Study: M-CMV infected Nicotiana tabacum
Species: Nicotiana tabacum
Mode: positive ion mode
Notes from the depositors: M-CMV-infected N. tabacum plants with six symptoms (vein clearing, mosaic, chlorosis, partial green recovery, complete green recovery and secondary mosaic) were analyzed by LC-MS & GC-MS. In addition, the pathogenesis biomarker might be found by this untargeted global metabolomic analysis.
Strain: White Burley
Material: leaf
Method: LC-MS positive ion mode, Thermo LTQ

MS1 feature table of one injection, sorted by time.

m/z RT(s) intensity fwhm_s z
318.2 170 1.6e4 6 1
452.2 170 1.0e4 2 -
130.1 171 1.5e4 46 -
473.4 171 1.3e4 3 -
297.1 171 1.2e4 6 -
396.2 171 1.1e4 4 -
425.4 172 4.2e4 2 -
334.3 172 1.9e4 2 -
465.4 172 1.4e4 2 -
188.1 172 2.2e4 5 -
303.5 172 2.0e4 4 -
270.2 172 1.4e4 6 -
241.2 172 1.2e4 4 -
501.5 172 1.1e4 2 -
245.2 172 2.0e4 2 -
438.4 172 1.6e4 3 -
404.3 172 1.4e4 4 -
367.2 172 1.3e4 2 -
362.3 172 1.3e4 3 -
356.2 173 2.3e4 2 -
339.2 173 2.2e4 3 -
355.4 173 1.6e4 2 -
361.2 173 1.4e4 3 -
672.7 173 1.1e4 4 -
124.0 173 4.5e4 26 -
406.3 173 2.7e4 4 -
411.3 173 2.6e4 3 -
373.2 173 2.0e4 3 -
286.2 173 2.0e4 2 -
440.9 173 1.8e4 5 -
292.3 173 1.7e4 3 -
407.2 173 1.6e4 3 -
600.5 173 1.3e4 3 -
395.3 173 1.2e4 5 -
125.1 173 1.1e4 17 -
314.3 173 1.1e4 3 -
131.1 173 1.0e4 17 -
222.1 174 3.6e4 2 -
178.1 174 2.3e4 3 -
209.2 174 1.8e4 10 -
583.7 174 1.6e4 2 -
187.1 174 1.6e4 26 -
311.4 174 1.3e4 4 -
584.7 174 1.2e4 4 -
326.2 174 2.0e4 2 -
331.3 174 1.9e4 2 -
227.2 174 1.7e4 3 -
483.3 174 1.1e4 6 -
317.3 175 4.0e4 2 -
149.1 175 2.3e4 32 -
392.1 175 2.2e4 7 -
287.0 175 1.4e4 5 -
321.1 175 1.3e4 4 -
342.4 175 1.3e4 3 -
239.3 175 2.3e4 2 -
440.3 175 1.9e4 5 -
240.2 175 1.2e4 8 -
85.1 176 2.6e4 11 -
462.2 176 1.3e4 3 -
442.2 176 1.1e4 4 -
423.3 177 4.7e4 2 1
448.1 177 1.4e4 6 -
809.7 177 1.4e4 3 1
430.3 177 1.4e4 9 -
453.3 177 1.3e4 6 -
191.1 177 1.1e4 6 -
192.1 177 1.1e4 9 -
409.2 177 3.5e4 2 1
405.2 177 1.8e4 2 -
758.5 177 1.5e4 5 -
213.1 177 1.3e4 10 -
443.2 177 1.3e4 3 -
254.2 177 1.1e4 4 -
354.2 177 1.1e4 4 -
404.3 178 3.5e4 3 -
216.2 178 3.3e4 2 -
482.4 178 3.0e4 2 -
251.2 178 2.9e4 2 -
212.2 178 2.2e4 2 -
364.5 178 2.0e4 2 -
505.6 178 1.6e4 3 -
162.1 178 1.4e4 14 -
461.3 178 1.3e4 8 -
261.2 178 1.1e4 5 -
399.4 178 4.7e4 2 1
359.3 178 1.8e4 3 -
290.1 178 1.4e4 5 -
460.3 178 1.3e4 3 -
541.4 178 1.2e4 4 -
580.3 178 1.2e4 6 -
375.1 178 2.8e4 5 -
369.2 178 1.9e4 2 -
327.9 178 1.8e4 2 -
575.9 178 1.6e4 5 -
590.1 178 1.4e4 3 1
785.1 178 1.3e4 2 -
283.3 178 1.2e4 4 -
340.1 178 1.2e4 2 -
394.4 178 1.1e4 3 -
426.3 178 1.1e4 10 -
361.1 178 1.0e4 3 -
523.8 179 5.7e4 3 1
277.5 179 3.3e4 2 -
573.9 179 2.7e4 1 -
330.2 179 2.3e4 5 -
788.1 179 2.1e4 3 -
316.7 179 1.8e4 3 -
589.1 179 1.8e4 2 -
318.6 179 1.8e4 2 -
343.3 179 1.6e4 2 -
791.7 179 1.6e4 3 -
635.3 179 1.5e4 2 -
327.0 179 1.3e4 2 -
602.0 179 1.2e4 2 -
586.1 179 1.2e4 5 1
806.5 179 1.2e4 2 1
337.2 179 1.1e4 6 -
796.2 179 1.0e4 3 -
588.1 179 1.0e4 3 -
275.4 179 4.7e4 2 1
490.1 179 4.1e4 5 -
486.2 179 3.3e4 2 -
575.2 179 1.7e4 4 -
532.1 179 1.6e4 3 1
567.9 179 1.6e4 2 -
510.5 179 1.5e4 3 -
578.0 179 1.4e4 4 -
572.3 179 1.2e4 3 -
701.9 179 1.2e4 5 -
250.1 179 1.2e4 4 -
581.5 179 1.1e4 5 -
770.9 179 1.0e4 2 1
634.2 179 1.0e4 2 -
509.4 180 2.1e4 2 -
521.4 180 2.1e4 4 -
325.3 180 2.0e4 2 -
315.3 180 1.8e4 3 -
157.1 180 1.6e4 14 -
334.3 180 1.5e4 2 -
413.4 180 1.3e4 11 -
231.3 180 1.3e4 2 -
517.7 180 1.2e4 7 -
578.9 180 1.2e4 7 -
347.8 180 1.0e4 3 -
389.3 180 2.2e4 5 -
351.2 180 1.4e4 4 -
536.2 180 1.2e4 2 -
452.0 180 1.1e4 4 -
576.9 180 1.1e4 4 -
447.4 180 1.0e4 8 -
346.2 181 2.1e4 3 -
403.7 181 1.4e4 4 -
166.1 181 5.0e4 3 -
464.3 181 3.5e4 2 1
188.1 181 3.0e4 3 -
469.3 181 2.8e4 2 -
207.1 181 2.7e4 2 -
263.1 181 2.0e4 4 -
225.1 181 2.0e4 2 -
363.0 181 1.2e4 2 -
519.0 181 2.7e4 3 -
324.1 181 2.3e4 3 -
414.9 181 1.7e4 3 -
312.2 181 1.5e4 2 -
413.9 182 3.1e4 2 -
415.2 182 2.5e4 3 -
559.4 182 2.3e4 2 1
220.1 182 2.2e4 3 -
313.2 182 1.5e4 3 -
462.5 182 1.5e4 5 -
195.2 182 5.2e4 4 -
219.2 182 4.8e4 4 -
142.1 182 4.3e4 2 -
519.3 182 4.0e4 3 1
301.3 182 3.2e4 14 -
443.5 182 2.7e4 3 1
213.0 182 2.2e4 3 -
307.3 182 1.6e4 2 -
605.8 182 1.5e4 4 -
313.9 182 1.5e4 4 -
308.4 182 1.3e4 4 -
252.3 183 3.0e4 2 -
496.5 183 2.5e4 2 -
227.2 183 1.5e4 3 -
494.7 183 1.2e4 3 -
563.5 183 1.1e4 4 -
496.3 183 3.8e4 4 -
497.5 183 2.3e4 2 1
494.3 183 1.3e4 7 -
803.3 184 1.4e4 2 -
473.6 184 1.1e4 4 -
182.1 184 3.9e4 3 -
162.0 185 5.1e4 2 -
256.2 185 3.3e4 2 -
167.1 185 2.9e4 9 -
123.1 185 1.9e4 14 -
375.3 185 1.3e4 2 -
131.1 185 1.1e4 37 -
243.3 185 1.1e4 4 -
370.2 185 3.6e4 2 -
